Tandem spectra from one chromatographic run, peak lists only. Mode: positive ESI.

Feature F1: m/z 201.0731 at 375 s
picco 114.9567: 3 | picco 128.1435: 18 | picco 201.0735: 100

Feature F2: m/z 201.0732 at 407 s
picco 128.1430: 6 | picco 142.0865: 3 | picco 201.0736: 100

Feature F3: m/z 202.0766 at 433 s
picco 90.9771: 12 | picco 121.1226: 14 | picco 135.0952: 15 | picco 184.0452: 15 | picco 202.0795: 100

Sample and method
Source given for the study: environmental samples
Instrument: Q Exactive
Preparation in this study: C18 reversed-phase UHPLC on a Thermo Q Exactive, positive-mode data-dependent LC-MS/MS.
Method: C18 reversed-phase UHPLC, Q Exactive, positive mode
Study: EMP 500 Metabolomics
Keywords: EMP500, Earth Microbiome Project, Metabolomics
